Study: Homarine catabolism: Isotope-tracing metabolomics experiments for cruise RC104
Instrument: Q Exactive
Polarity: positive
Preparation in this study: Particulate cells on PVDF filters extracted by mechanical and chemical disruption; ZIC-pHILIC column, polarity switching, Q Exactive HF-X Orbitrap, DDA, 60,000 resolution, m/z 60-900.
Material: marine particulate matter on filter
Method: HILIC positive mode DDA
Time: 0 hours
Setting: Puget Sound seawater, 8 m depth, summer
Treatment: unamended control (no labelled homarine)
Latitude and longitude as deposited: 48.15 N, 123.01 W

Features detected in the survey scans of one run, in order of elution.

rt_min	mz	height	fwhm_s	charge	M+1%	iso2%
8.65	143.5251	1.5e4	17	-	-	-
8.65	266.0745	1.4e4	15	-	-	-
8.65	260.1505	1.4e4	42	-	-	-
8.65	179.9967	1.4e4	26	-	-	-
8.65	266.9551	1.4e4	50	-	-	-
8.65	201.1344	1.1e4	15	-	-	-
8.67	166.0497	2.0e4	78	-	-	-
8.67	244.9343	1.4e4	27	-	-	-
8.67	213.0935	1.4e4	17	-	-	-
8.67	161.9987	1.3e4	47	-	-	-
8.67	222.0970	1.1e4	33	-	-	-
8.67	95.0859	1.0e4	112	-	-	-
8.67	289.1754	9.4e3	43	-	-	-
8.67	77.0392	6.4e3	28	-	-	-
8.67	129.0659	6.0e3	15	-	-	-
8.69	100.0396	3.7e4	26	-	-	-
8.69	195.9742	2.0e4	44	-	-	-
8.69	158.1651	1.9e4	176	-	-	-
8.69	204.0865	1.6e4	33	-	-	-
8.69	185.0920	1.5e4	14	-	-	-
8.69	231.9827	1.2e4	31	-	-	-
8.69	201.0388	1.2e4	28	-	-	-
8.69	140.0042	1.1e4	31	-	-	-
8.69	114.0551	1.0e4	24	-	-	-
8.69	223.0207	1.0e4	41	-	-	-
8.69	199.0058	9.0e3	35	-	-	-
8.69	151.0351	8.2e3	16	-	-	-
8.69	222.9653	7.6e3	10	-	-	-
8.69	88.1125	6.5e3	19	-	-	-
8.72	159.1572	3.9e4	32	-	-	-
8.72	225.0204	2.5e4	42	-	-	-
8.72	238.9879	1.3e4	26	-	-	-
8.72	270.1479	1.2e4	34	-	-	-
8.72	198.1122	1.0e4	25	-	-	-
8.72	261.9458	1.0e4	30	-	-	-
8.72	157.1698	8.7e3	78	-	-	-
8.72	140.0818	7.7e3	21	-	-	-
8.74	199.0413	2.6e4	42	-	-	-
8.74	102.0553	1.4e4	34	-	-	-
8.74	240.9979	8.7e3	20	-	-	-
